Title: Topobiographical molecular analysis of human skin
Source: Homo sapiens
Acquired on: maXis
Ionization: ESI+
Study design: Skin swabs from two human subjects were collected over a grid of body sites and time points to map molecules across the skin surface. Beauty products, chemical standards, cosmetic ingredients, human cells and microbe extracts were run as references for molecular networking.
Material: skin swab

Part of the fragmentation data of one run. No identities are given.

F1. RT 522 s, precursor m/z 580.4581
mass | RA
:--- | :---
109.1034 | 106
115.0793 | 102
173.1528 | 362
231.1946 | 192
269.7155 | 158
289.2369 | 132
351.3061 | 106
397.2845 | 109
479.6655 | 106
568.9368 | 320
569.4332 | 441
569.9343 | 256
571.4198 | 189
571.9081 | 106
577.4483 | 648
577.9464 | 999
578.4432 | 234
578.9557 | 143

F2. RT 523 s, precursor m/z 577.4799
mass | RA
:--- | :---
115.1124 | 419
117.0919 | 200
173.1518 | 934
231.1911 | 251
233.1758 | 238
269.7184 | 587
299.2332 | 432
337.1028 | 180
365.1364 | 245
389.2553 | 193
568.9337 | 851
569.4301 | 999
569.9360 | 477
571.4064 | 290
571.9063 | 316
572.4286 | 387
574.4833 | 226
575.4902 | 219

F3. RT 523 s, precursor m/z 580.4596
mass | RA
:--- | :---
115.1120 | 249
117.0882 | 236
173.1538 | 202
231.1944 | 135
269.1780 | 152
269.7214 | 185
289.2345 | 211
511.3839 | 135
568.9360 | 320
569.4349 | 405
569.9354 | 244
571.4111 | 223
571.9085 | 291
572.4072 | 198
577.4474 | 843
577.9446 | 999
578.4464 | 683
578.9447 | 295

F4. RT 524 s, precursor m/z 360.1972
mass | RA
:--- | :---
105.0338 | 477
106.0401 | 86
107.0344 | 30
108.0964 | 33
116.0605 | 34
163.0435 | 32
163.0758 | 999
164.0774 | 172
165.0792 | 38
302.1697 | 27
325.2114 | 30

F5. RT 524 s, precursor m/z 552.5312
mass | RA
:--- | :---
79.0811 | 84
109.0989 | 84
262.2552 | 93
263.2385 | 350
264.2349 | 141
272.2585 | 171
273.2591 | 212
280.2627 | 934
281.2650 | 182
295.2222 | 123
298.2712 | 215
314.2698 | 999
315.2716 | 203
337.1118 | 114
527.9970 | 126
528.9839 | 87
534.4879 | 697
535.4940 | 488

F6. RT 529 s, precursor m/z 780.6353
mass | RA
:--- | :---
115.1112 | 230
117.0911 | 219
137.1044 | 140
155.1416 | 152
173.1557 | 196
174.1488 | 129
203.1695 | 140
233.1684 | 230
325.2150 | 129
337.1096 | 241
365.1357 | 999
366.1377 | 157
471.3052 | 247
559.3898 | 129
721.5096 | 140
777.5433 | 152
778.1742 | 140
778.5541 | 157

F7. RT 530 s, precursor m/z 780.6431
mass | RA
:--- | :---
115.1114 | 84
117.0906 | 242
173.1528 | 333
233.1427 | 95
265.2615 | 84
285.2828 | 84
311.2232 | 88
337.1031 | 147
347.2827 | 95
365.1345 | 999
366.1352 | 252
379.1975 | 84
465.3639 | 119
673.4938 | 98
753.9767 | 88
764.5642 | 109
777.5438 | 112
778.6387 | 147

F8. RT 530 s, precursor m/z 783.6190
mass | RA
:--- | :---
94.0654 | 98
115.1126 | 145
173.1542 | 290
231.1874 | 142
261.2225 | 120
337.1017 | 236
365.1363 | 999
366.1368 | 296
367.1446 | 107
471.3080 | 300
606.5450 | 142
736.5690 | 117
768.5959 | 123
772.5742 | 113
780.5938 | 605
781.0911 | 857
781.5951 | 545
782.0940 | 274

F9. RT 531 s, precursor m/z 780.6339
mass | RA
:--- | :---
115.1108 | 117
116.1141 | 86
117.0917 | 140
173.1519 | 241
175.1309 | 222
203.1695 | 98
231.1979 | 82
233.1796 | 86
291.2173 | 108
293.1376 | 89
337.1017 | 101
346.2486 | 86
365.1353 | 999
366.1421 | 181
441.2944 | 98
772.5680 | 120
778.5166 | 117
778.5859 | 105

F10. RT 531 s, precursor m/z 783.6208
mass | RA
:--- | :---
115.1122 | 127
117.0902 | 132
173.1527 | 213
175.1316 | 118
231.1963 | 132
277.1736 | 75
365.1343 | 999
366.1386 | 276
367.1441 | 98
429.2726 | 95
471.3439 | 104
772.0735 | 118
779.9279 | 81
779.9919 | 78
780.5938 | 699
781.0941 | 722
781.5920 | 714
782.0936 | 256

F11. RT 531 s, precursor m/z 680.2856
mass | RA
:--- | :---
106.0411 | 44
107.0488 | 34
109.0619 | 37
227.1221 | 35
283.2596 | 61
327.0802 | 64
337.1064 | 517
338.1068 | 132
339.1135 | 42
365.1366 | 999
366.1388 | 330
367.1383 | 89
383.1461 | 82
495.2570 | 44
663.4587 | 49
664.4659 | 100
678.4547 | 65
678.6149 | 61

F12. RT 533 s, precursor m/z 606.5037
mass | RA
:--- | :---
115.1126 | 174
173.1555 | 200
231.1940 | 225
269.7160 | 191
337.1026 | 140
365.1303 | 178
366.1315 | 191
385.7964 | 115
411.3697 | 132
423.3585 | 204
441.2799 | 140
486.3559 | 127
597.9489 | 999
598.4574 | 616
598.9562 | 217
600.4318 | 251
603.3968 | 153
603.4679 | 251

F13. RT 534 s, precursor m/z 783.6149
mass | RA
:--- | :---
115.1092 | 99
117.0930 | 170
173.1523 | 136
190.1605 | 75
231.1983 | 88
325.2687 | 104
337.1081 | 93
365.1363 | 986
366.1386 | 261
367.1325 | 109
621.4868 | 80
713.4514 | 99
780.0833 | 72
780.4221 | 75
780.5933 | 730
781.0934 | 999
781.5936 | 549
782.0956 | 205

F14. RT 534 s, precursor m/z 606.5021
mass | RA
:--- | :---
115.1112 | 570
117.0893 | 285
173.1547 | 439
231.1942 | 257
269.7209 | 215
272.1980 | 168
289.2351 | 177
298.7408 | 229
327.7550 | 219
365.1363 | 346
406.3200 | 163
597.9550 | 999
598.4573 | 719
598.9575 | 383
599.9575 | 271
600.4357 | 504
600.9526 | 149
604.5486 | 168

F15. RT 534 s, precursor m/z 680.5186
mass | RA
:--- | :---
327.0782 | 237
328.0782 | 58
337.1034 | 433
338.1064 | 146
365.1357 | 999
366.1389 | 247
367.1458 | 60
383.1398 | 323
384.1437 | 159
439.2029 | 242
440.2090 | 66
495.2685 | 66
552.3472 | 53
607.3980 | 62
662.6095 | 65
663.4506 | 382
664.4532 | 245
665.4575 | 53

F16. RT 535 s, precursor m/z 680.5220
mass | RA
:--- | :---
307.1107 | 59
327.0789 | 149
328.0800 | 84
337.1033 | 424
338.1068 | 102
365.1351 | 999
366.1404 | 145
367.1455 | 71
383.1407 | 261
384.1441 | 115
439.2029 | 233
440.2060 | 56
495.2686 | 135
551.3243 | 54
607.3870 | 99
663.4542 | 507
664.4597 | 371
677.4534 | 52

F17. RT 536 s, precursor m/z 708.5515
mass | RA
:--- | :---
117.0738 | 28
225.1486 | 31
241.0969 | 29
327.0826 | 32
365.1360 | 999
366.1373 | 248
367.1455 | 29
368.1433 | 35
383.1387 | 87
384.1530 | 62
398.3832 | 32
439.1982 | 142
440.2061 | 39
495.2686 | 54
496.2791 | 42
663.4579 | 111
664.4580 | 77
665.4628 | 29

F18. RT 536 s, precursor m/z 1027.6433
mass | RA
:--- | :---
195.0335 | 54
241.1277 | 56
261.1131 | 64
309.2967 | 47
321.2861 | 54
349.2110 | 59
363.1739 | 64
363.2170 | 54
365.1357 | 999
366.0823 | 59
366.1396 | 349
367.1446 | 71
403.2596 | 54
471.3193 | 49
612.9163 | 52
685.4287 | 191
686.4436 | 49
721.6270 | 47

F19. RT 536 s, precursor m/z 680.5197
mass | RA
:--- | :---
251.0469 | 52
307.1059 | 42
327.0766 | 199
337.1044 | 314
338.1076 | 131
365.1360 | 737
366.1374 | 176
367.1455 | 36
383.1419 | 344
384.1407 | 139
439.2039 | 270
440.2045 | 125
495.2684 | 119
496.2635 | 40
607.3911 | 128
663.4521 | 999
664.4573 | 397
665.4607 | 100

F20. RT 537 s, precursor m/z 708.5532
mass | RA
:--- | :---
251.0498 | 56
308.1088 | 52
327.0763 | 85
365.1362 | 999
366.1402 | 340
367.1363 | 52
383.1393 | 221
384.1407 | 80
385.1483 | 66
439.2036 | 159
440.2105 | 71
495.2676 | 186
496.2706 | 81
607.4020 | 48
663.4501 | 148
664.4537 | 103
665.4746 | 58
706.5004 | 47

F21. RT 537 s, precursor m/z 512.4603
mass | RA
:--- | :---
99.0463 | 54
101.0583 | 56
105.0716 | 45
113.0640 | 56
119.0830 | 101
133.1012 | 56
157.0992 | 47
175.1163 | 56
177.1295 | 52
193.1210 | 306
195.1394 | 50
205.1211 | 52
211.1331 | 999
212.1361 | 187
217.1183 | 50
227.9768 | 47
272.2597 | 83
273.7907 | 52

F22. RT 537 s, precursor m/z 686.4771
mass | RA
:--- | :---
180.1080 | 635
233.1759 | 635
261.7142 | 666
263.2444 | 726
299.7411 | 726
300.2888 | 757
306.2653 | 726
365.1355 | 696
444.3263 | 757
657.6275 | 757
668.6360 | 757
669.4486 | 999
676.9860 | 666
678.0107 | 757
683.5203 | 999
683.9883 | 817
684.5765 | 999
684.6165 | 877

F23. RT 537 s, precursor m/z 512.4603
mass | RA
:--- | :---
99.0433 | 65
111.0791 | 73
116.0627 | 67
117.0566 | 102
129.0519 | 83
133.1013 | 207
157.1007 | 65
175.1105 | 194
176.1144 | 83
193.1221 | 444
194.1303 | 143
195.1385 | 73
205.1096 | 67
211.1337 | 999
212.1361 | 434
213.1346 | 124
228.1511 | 70
510.4000 | 102

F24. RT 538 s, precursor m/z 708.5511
mass | RA
:--- | :---
109.1014 | 48
174.9895 | 37
251.0478 | 58
307.1125 | 51
327.0795 | 116
365.1352 | 999
366.1385 | 376
367.1419 | 36
383.1424 | 232
384.1396 | 71
439.2024 | 249
440.2076 | 36
441.2066 | 41
495.2699 | 122
607.3923 | 53
663.4515 | 238
664.4559 | 106
666.4856 | 37

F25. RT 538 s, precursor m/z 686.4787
mass | RA
:--- | :---
145.0626 | 578
206.1397 | 684
235.1629 | 578
245.1396 | 789
253.2152 | 684
270.2295 | 605
313.1166 | 578
329.0825 | 815
338.1092 | 710
339.3058 | 578
441.1972 | 999
497.2738 | 684
511.9011 | 789
543.3756 | 605
599.4540 | 631
609.3870 | 657
632.7150 | 736
666.4642 | 605

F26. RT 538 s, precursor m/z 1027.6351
mass | RA
:--- | :---
163.0765 | 47
243.0986 | 47
281.8040 | 50
311.8337 | 47
325.2688 | 55
363.0376 | 57
363.9930 | 59
365.1363 | 999
366.1379 | 228
497.3891 | 57
664.4935 | 52
665.4468 | 52
685.4327 | 94
686.4335 | 146
741.4550 | 47
771.4881 | 50
813.4594 | 55
946.8017 | 57

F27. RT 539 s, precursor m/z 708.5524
mass | RA
:--- | :---
251.0447 | 35
307.1151 | 56
327.0805 | 90
365.1360 | 999
366.1363 | 262
367.1494 | 55
368.1445 | 33
383.1406 | 155
384.1432 | 35
439.2031 | 238
440.2043 | 60
495.2685 | 90
496.2702 | 36
663.4534 | 297
664.4520 | 154
665.4521 | 91
705.4751 | 47
705.5045 | 39

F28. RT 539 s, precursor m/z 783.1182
mass | RA
:--- | :---
101.0999 | 50
115.1129 | 206
117.0864 | 50
173.1535 | 125
174.1650 | 53
234.1782 | 46
265.1384 | 44
283.2712 | 46
298.7440 | 44
343.2103 | 55
365.1353 | 237
371.2363 | 55
480.3932 | 46
779.5197 | 48
780.5895 | 999
781.0922 | 769
781.1770 | 61
781.5891 | 383

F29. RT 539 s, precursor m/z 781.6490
mass | RA
:--- | :---
103.0748 | 209
115.1107 | 432
116.0863 | 196
117.0909 | 405
173.1536 | 344
186.1214 | 175
231.1955 | 385
297.2850 | 182
298.7453 | 189
337.0972 | 196
365.1351 | 999
366.1331 | 270
487.3300 | 175
772.5739 | 277
778.5329 | 243
779.2391 | 270
779.5226 | 216
779.5948 | 189

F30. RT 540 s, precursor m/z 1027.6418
mass | RA
:--- | :---
184.8947 | 52
243.0987 | 42
341.1912 | 44
365.1358 | 999
366.1347 | 230
367.1330 | 75
383.1299 | 50
433.1458 | 46
495.2658 | 106
566.7836 | 50
608.4061 | 48
663.4612 | 44
665.4818 | 66
685.4406 | 191
686.4368 | 79
687.4259 | 44
941.8408 | 48
1025.6838 | 46

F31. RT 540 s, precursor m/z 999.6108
mass | RA
:--- | :---
193.1141 | 63
287.1195 | 72
298.7474 | 63
337.1053 | 999
338.1099 | 233
339.1134 | 54
409.3520 | 72
495.2566 | 41
654.5266 | 66
685.4455 | 176
686.4348 | 129
687.4525 | 107
834.6585 | 60
906.9305 | 72
955.8420 | 60

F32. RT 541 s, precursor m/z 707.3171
mass | RA
:--- | :---
142.1202 | 40
166.1686 | 35
308.1077 | 37
309.2745 | 55
327.0832 | 55
365.1352 | 999
366.1415 | 277
367.1434 | 35
383.1404 | 152
439.2025 | 97
440.2059 | 77
495.2686 | 52
496.2632 | 64
608.3940 | 41
663.4565 | 229
664.4516 | 52
704.5258 | 76
705.5032 | 60

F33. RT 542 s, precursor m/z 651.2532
mass | RA
:--- | :---
123.0980 | 57
182.1070 | 46
217.1624 | 57
265.1449 | 53
284.2594 | 53
285.2089 | 44
302.2804 | 50
337.1038 | 999
338.1094 | 362
339.1104 | 53
365.1337 | 46
396.3461 | 46
411.3496 | 48
618.5511 | 46
619.5026 | 50
648.5748 | 59
649.3906 | 46
649.4776 | 55

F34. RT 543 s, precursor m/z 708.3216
mass | RA
:--- | :---
183.1038 | 22
239.1220 | 23
295.1599 | 23
327.0763 | 39
337.1146 | 23
365.1365 | 999
366.1385 | 332
367.1525 | 29
383.1407 | 46
384.1495 | 30
439.2019 | 43
495.2701 | 42
663.4595 | 101
664.4597 | 22
704.6285 | 35
705.4529 | 27
705.5103 | 24
706.4711 | 27

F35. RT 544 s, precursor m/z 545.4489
mass | RA
:--- | :---
122.0612 | 535
167.0849 | 557
194.0934 | 535
243.1761 | 442
243.9457 | 442
261.1403 | 999
270.7037 | 535
337.1155 | 442
338.0983 | 442
343.0630 | 465
402.0429 | 511
407.3292 | 442
433.3112 | 535
463.3589 | 465
543.3875 | 697
543.8533 | 465

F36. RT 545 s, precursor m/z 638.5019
mass | RA
:--- | :---
173.1547 | 311
175.1306 | 149
197.1414 | 112
231.1976 | 141
272.2008 | 120
295.2282 | 124
337.1046 | 124
366.1319 | 145
577.5035 | 141
626.9820 | 240
627.4833 | 224
627.9759 | 178
629.9448 | 191
635.3975 | 116
635.4863 | 896
635.9868 | 999
636.4938 | 593
636.9968 | 278

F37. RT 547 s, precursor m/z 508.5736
mass | RA
:--- | :---
116.1053 | 589
123.1113 | 538
123.9378 | 512
167.1183 | 564
175.9509 | 666
207.1010 | 922
209.1191 | 538
226.2629 | 564
236.2238 | 538
239.2296 | 512
251.2007 | 512
256.2611 | 999
303.3149 | 538
337.1024 | 512
356.3517 | 538
365.1441 | 820
395.3610 | 564
491.4627 | 922

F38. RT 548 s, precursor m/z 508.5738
mass | RA
:--- | :---
125.0959 | 313
155.1490 | 343
172.1212 | 328
177.1185 | 388
207.1002 | 328
226.9513 | 343
239.1465 | 388
250.2592 | 343
256.2649 | 477
264.2667 | 567
265.2776 | 343
293.9006 | 328
312.2551 | 343
429.9360 | 358
465.3833 | 373
472.4380 | 328
490.4548 | 999
491.4626 | 447

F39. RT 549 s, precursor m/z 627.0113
mass | RA
:--- | :---
115.1121 | 770
173.1533 | 999
212.1836 | 553
214.1539 | 578
231.1939 | 902
233.1684 | 722
269.7239 | 409
299.2465 | 529
301.7193 | 566
349.1851 | 409
385.8043 | 553
411.3568 | 638
608.5610 | 529
609.5621 | 457
619.4507 | 614
624.5495 | 457
624.7956 | 662
625.4612 | 746

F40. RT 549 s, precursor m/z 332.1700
mass | RA
:--- | :---
105.0334 | 288
106.0370 | 35
141.1097 | 50
149.0600 | 999
150.0628 | 173
241.1957 | 56

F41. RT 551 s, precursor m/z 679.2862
mass | RA
:--- | :---
149.0990 | 27
283.2617 | 90
284.2686 | 36
307.2579 | 24
337.1036 | 536
338.1058 | 166
339.1247 | 38
365.1359 | 999
365.2116 | 24
366.1363 | 329
367.1364 | 37
375.2736 | 25
383.1470 | 31
439.1957 | 44
489.2719 | 29
663.4651 | 39
676.4415 | 28
676.6280 | 31

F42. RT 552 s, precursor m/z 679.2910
mass | RA
:--- | :---
255.2330 | 21
283.2643 | 23
337.1037 | 477
338.1089 | 120
365.1358 | 999
366.1379 | 262
367.1378 | 36
663.4512 | 29
676.6149 | 60
677.5114 | 24
677.6141 | 22

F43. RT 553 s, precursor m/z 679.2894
mass | RA
:--- | :---
197.1356 | 36
207.0708 | 37
269.7132 | 33
283.2602 | 75
284.2673 | 34
300.2302 | 33
327.0810 | 36
337.1042 | 649
338.1093 | 133
365.1366 | 999
366.1393 | 202
367.1447 | 71
383.1436 | 37
439.3248 | 33
495.2671 | 49
663.4521 | 52
676.5985 | 36
677.4946 | 48

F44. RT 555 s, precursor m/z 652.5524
mass | RA
:--- | :---
109.0702 | 33
147.1077 | 36
267.1649 | 75
279.1600 | 38
297.1691 | 65
337.1049 | 999
337.2562 | 33
338.1068 | 198
339.1079 | 43
361.2382 | 73
365.1414 | 36
379.2442 | 151
380.2553 | 64
381.2560 | 43
411.3597 | 84
649.4808 | 42
649.5285 | 61
649.9861 | 47

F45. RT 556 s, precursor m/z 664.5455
mass | RA
:--- | :---
117.0904 | 505
155.1342 | 337
159.1370 | 325
175.1349 | 313
214.1519 | 349
233.1715 | 458
309.2749 | 325
337.1049 | 734
577.3792 | 349
655.9996 | 409
656.4861 | 999
657.0046 | 482
657.0519 | 325
658.4566 | 385
658.9717 | 325
661.4744 | 421
661.5361 | 434
662.5997 | 409

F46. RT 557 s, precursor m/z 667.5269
mass | RA
:--- | :---
115.1119 | 81
173.1548 | 110
255.1586 | 70
275.1909 | 81
301.2096 | 75
307.7427 | 70
424.3316 | 75
651.4692 | 81
655.9949 | 91
656.4938 | 137
657.0468 | 72
658.4487 | 110
658.9747 | 72
659.4725 | 75
664.5072 | 999
665.0179 | 521
665.5115 | 510
666.0167 | 177

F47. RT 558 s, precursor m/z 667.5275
mass | RA
:--- | :---
115.1109 | 96
117.0884 | 110
173.1529 | 150
175.1349 | 53
214.1577 | 68
269.7145 | 57
298.7422 | 43
299.2354 | 40
655.9920 | 98
656.4961 | 116
656.9946 | 65
662.5012 | 47
664.5081 | 776
665.0084 | 999
665.5082 | 287
665.9854 | 68
665.9937 | 95
666.0202 | 126

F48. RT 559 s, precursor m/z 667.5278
mass | RA
:--- | :---
115.1112 | 115
117.0918 | 143
173.1553 | 65
174.1608 | 65
175.1299 | 64
233.1739 | 78
327.7695 | 63
427.3015 | 71
655.9979 | 98
656.4966 | 95
657.0018 | 72
658.9684 | 55
659.4678 | 53
664.4371 | 61
664.5092 | 999
665.0123 | 609
665.5093 | 481
666.0202 | 222

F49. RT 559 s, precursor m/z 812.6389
mass | RA
:--- | :---
173.1552 | 387
227.1281 | 201
233.1729 | 229
249.2116 | 122
337.1050 | 284
338.1073 | 150
365.1369 | 810
366.1313 | 107
499.3398 | 162
500.3354 | 193
501.4059 | 130
646.5469 | 138
801.1064 | 150
809.3926 | 111
809.6127 | 695
810.1138 | 999
810.6212 | 671
811.1205 | 284

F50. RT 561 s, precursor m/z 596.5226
mass | RA
:--- | :---
105.0693 | 151
119.0831 | 110
123.1089 | 87
126.0673 | 87
133.0911 | 110
155.0845 | 95
165.0923 | 87
183.1008 | 87
195.1028 | 227
210.1723 | 106
259.1675 | 129
277.1777 | 178
278.1853 | 144
295.1886 | 999
296.1918 | 140
317.2889 | 87
411.3608 | 620
412.3655 | 197

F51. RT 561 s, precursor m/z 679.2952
mass | RA
:--- | :---
255.2303 | 42
283.2615 | 35
337.1042 | 391
338.1068 | 113
365.1357 | 999
366.1388 | 215
367.1427 | 22
676.6024 | 26
677.4714 | 22
677.5298 | 24

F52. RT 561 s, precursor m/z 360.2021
mass | RA
:--- | :---
105.0337 | 406
106.0363 | 49
163.0257 | 20
163.0750 | 999
164.0784 | 135

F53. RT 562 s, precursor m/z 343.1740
mass | RA
:--- | :---
105.0332 | 269
107.9703 | 37
113.8858 | 38
124.1170 | 35
147.1198 | 38
155.1093 | 40
162.9267 | 44
163.0755 | 999
164.0798 | 168
165.0784 | 35
234.1059 | 40
261.1162 | 38
281.1400 | 40
300.2371 | 37
302.2179 | 44
303.2662 | 40
327.1900 | 40
341.2691 | 80

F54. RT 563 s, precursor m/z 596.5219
mass | RA
:--- | :---
101.0579 | 79
105.0727 | 90
109.0660 | 90
123.0781 | 86
125.0948 | 97
141.1191 | 93
149.0894 | 75
159.1178 | 79
189.1336 | 83
277.1812 | 119
279.2030 | 86
295.1884 | 341
311.2650 | 79
314.3068 | 86
393.3588 | 101
411.3622 | 999
412.3637 | 158
594.5012 | 137

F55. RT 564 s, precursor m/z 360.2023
mass | RA
:--- | :---
104.8629 | 21
105.0329 | 341
111.9211 | 21
163.0761 | 999
164.0792 | 159
165.0784 | 34

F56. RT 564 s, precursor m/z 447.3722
mass | RA
:--- | :---
121.0281 | 120
149.0236 | 999
150.0268 | 65
167.0334 | 357
168.0366 | 55
192.9372 | 43
192.9566 | 43
195.1200 | 83
217.1917 | 48
268.2557 | 39
338.1019 | 39
343.2509 | 39
347.2224 | 43
365.1381 | 63
382.9781 | 48
405.3562 | 48
415.3153 | 43
433.1982 | 68

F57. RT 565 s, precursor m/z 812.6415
mass | RA
:--- | :---
115.1127 | 92
173.1535 | 131
231.1940 | 92
269.2401 | 32
283.2589 | 69
311.2161 | 34
365.1362 | 999
366.1374 | 227
367.1444 | 77
429.2758 | 54
469.3313 | 34
801.0998 | 51
808.6638 | 42
809.6133 | 364
809.9116 | 41
810.1142 | 639
810.6200 | 299
811.1186 | 120

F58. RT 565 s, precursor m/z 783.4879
mass | RA
:--- | :---
122.0326 | 81
189.0189 | 89
219.1388 | 85
232.1903 | 78
233.1700 | 81
267.1496 | 133
283.2613 | 89
311.2231 | 89
337.1054 | 999
338.1067 | 278
365.1330 | 85
387.2468 | 74
388.2648 | 89
441.3613 | 74
447.2667 | 85
469.3273 | 89
562.4368 | 81
781.0557 | 89

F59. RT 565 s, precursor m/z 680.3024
mass | RA
:--- | :---
283.2587 | 22
284.2538 | 23
337.1054 | 450
338.1061 | 120
365.1367 | 999
366.1389 | 226
367.1390 | 55
496.2746 | 21
663.4565 | 29
677.5215 | 22
678.0224 | 27
678.5223 | 20

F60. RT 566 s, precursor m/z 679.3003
mass | RA
:--- | :---
109.0993 | 28
131.0724 | 27
133.0993 | 28
182.8914 | 30
199.1735 | 30
227.1971 | 32
243.0894 | 27
255.1586 | 31
283.2695 | 38
313.2012 | 30
337.1056 | 539
338.1082 | 122
365.1374 | 999
366.1382 | 238
367.1393 | 57
399.2650 | 27
663.4663 | 38
677.6018 | 36

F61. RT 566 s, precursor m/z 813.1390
mass | RA
:--- | :---
115.1107 | 204
117.0906 | 142
173.1544 | 209
175.1333 | 135
231.1938 | 117
233.1792 | 112
347.2845 | 71
365.1353 | 252
366.1383 | 101
371.2423 | 73
601.4276 | 87
795.5402 | 73
809.6124 | 896
810.1126 | 999
810.6141 | 758
811.1284 | 309
811.3760 | 121
811.6054 | 199

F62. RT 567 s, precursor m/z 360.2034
mass | RA
:--- | :---
105.0334 | 397
106.0371 | 61
163.0754 | 999
164.0784 | 157
165.0836 | 20
211.2087 | 20

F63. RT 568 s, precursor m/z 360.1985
mass | RA
:--- | :---
104.9260 | 22
105.0338 | 249
106.0367 | 53
163.0232 | 40
163.0748 | 999
164.0791 | 209
343.1566 | 22

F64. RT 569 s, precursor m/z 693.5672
mass | RA
:--- | :---
116.1226 | 632
117.0931 | 734
173.1574 | 938
177.8178 | 550
233.1759 | 999
289.2368 | 815
294.2176 | 632
297.2711 | 876
309.2758 | 856
365.1384 | 550
558.4165 | 530
685.4399 | 550
685.5168 | 876
686.0350 | 530
687.9461 | 652
690.4965 | 571
690.5332 | 530
691.5197 | 795

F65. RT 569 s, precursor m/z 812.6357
mass | RA
:--- | :---
115.1119 | 126
117.0909 | 104
173.1555 | 203
174.1568 | 78
231.1958 | 78
233.1725 | 102
269.7099 | 56
283.2617 | 77
737.4991 | 53
801.0891 | 50
801.5876 | 64
808.6849 | 51
809.5359 | 48
809.6114 | 662
809.8026 | 48
810.1133 | 999
810.6138 | 585
811.1125 | 216

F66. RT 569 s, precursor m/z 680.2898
mass | RA
:--- | :---
151.1065 | 23
166.0916 | 22
167.1130 | 25
239.1622 | 37
262.2581 | 25
272.1974 | 39
283.2665 | 22
305.2501 | 21
322.8954 | 24
337.1050 | 554
338.1072 | 122
361.2175 | 23
365.1348 | 999
366.1395 | 221
367.1412 | 51
379.2511 | 23
662.4958 | 23
663.4429 | 26

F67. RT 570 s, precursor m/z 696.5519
mass | RA
:--- | :---
115.1114 | 170
117.0912 | 352
173.1520 | 580
233.1729 | 178
281.2497 | 183
283.2568 | 183
309.2754 | 455
310.2837 | 152
337.1066 | 143
685.0123 | 285
685.5206 | 250
686.0247 | 214
693.4523 | 161
693.5314 | 941
694.0295 | 999
694.3630 | 187
694.5359 | 562
695.0343 | 335

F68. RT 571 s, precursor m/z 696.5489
mass | RA
:--- | :---
115.1123 | 102
117.0925 | 84
173.1526 | 105
231.2019 | 80
233.1761 | 65
281.2507 | 73
298.7430 | 81
309.2791 | 58
338.1075 | 58
685.0188 | 170
685.5098 | 123
686.0198 | 94
687.4944 | 77
687.9952 | 58
693.5299 | 867
694.0316 | 999
694.5319 | 417
695.0312 | 183

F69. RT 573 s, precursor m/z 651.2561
mass | RA
:--- | :---
112.0726 | 25
149.0920 | 25
169.0879 | 27
221.1301 | 25
245.1584 | 51
253.1900 | 27
277.9189 | 28
307.0943 | 29
310.2873 | 53
337.1040 | 999
338.1069 | 215
339.1092 | 67
409.7905 | 27
508.4028 | 27
647.9807 | 27
648.4413 | 39
648.5769 | 57
649.5692 | 105

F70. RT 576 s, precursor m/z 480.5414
mass | RA
:--- | :---
112.0872 | 528
135.1117 | 253
141.1155 | 999
158.9639 | 253
161.0742 | 276
222.9432 | 276
223.0768 | 264
223.8883 | 253
240.1561 | 287
256.2618 | 425
259.9063 | 264
300.0407 | 253
309.3071 | 253
326.3417 | 253
337.0980 | 345
435.3620 | 322
436.3749 | 264
465.3794 | 356

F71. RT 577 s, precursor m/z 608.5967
mass | RA
:--- | :---
139.0788 | 71
174.1646 | 88
247.8275 | 74
262.2529 | 171
263.2562 | 88
277.1789 | 106
295.1924 | 74
359.2667 | 85
560.5354 | 121
561.5437 | 80
572.5384 | 180
573.5478 | 133
589.5143 | 91
590.5525 | 999
591.5520 | 330
592.5592 | 77
604.9338 | 77
605.8682 | 74

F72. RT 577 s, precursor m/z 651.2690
mass | RA
:--- | :---
121.1009 | 40
167.0566 | 41
221.1361 | 43
243.2072 | 41
244.8441 | 43
261.7434 | 41
309.2829 | 57
336.3457 | 43
337.1048 | 999
338.1087 | 225
339.1082 | 48
377.2234 | 90
634.5744 | 109
635.5784 | 59
647.5607 | 41
648.5779 | 41
649.4810 | 47
649.5583 | 52

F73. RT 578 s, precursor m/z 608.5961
mass | RA
:--- | :---
133.0855 | 73
186.1215 | 60
233.2220 | 98
243.9333 | 83
250.2525 | 77
262.2515 | 567
263.1252 | 81
263.2591 | 131
267.1526 | 75
280.2630 | 98
295.1877 | 139
337.1085 | 60
366.3374 | 62
572.5410 | 249
573.5477 | 187
590.5490 | 999
591.5540 | 480
592.5617 | 129

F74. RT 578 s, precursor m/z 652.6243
mass | RA
:--- | :---
95.0825 | 75
279.0903 | 45
337.1039 | 999
337.1534 | 45
337.7547 | 43
338.1066 | 313
339.1078 | 75
357.3546 | 43
379.2491 | 41
379.9025 | 41
411.3456 | 45
587.4690 | 64
587.5188 | 50
588.4564 | 50
629.3636 | 48
634.5728 | 104
635.5676 | 77
650.4327 | 43
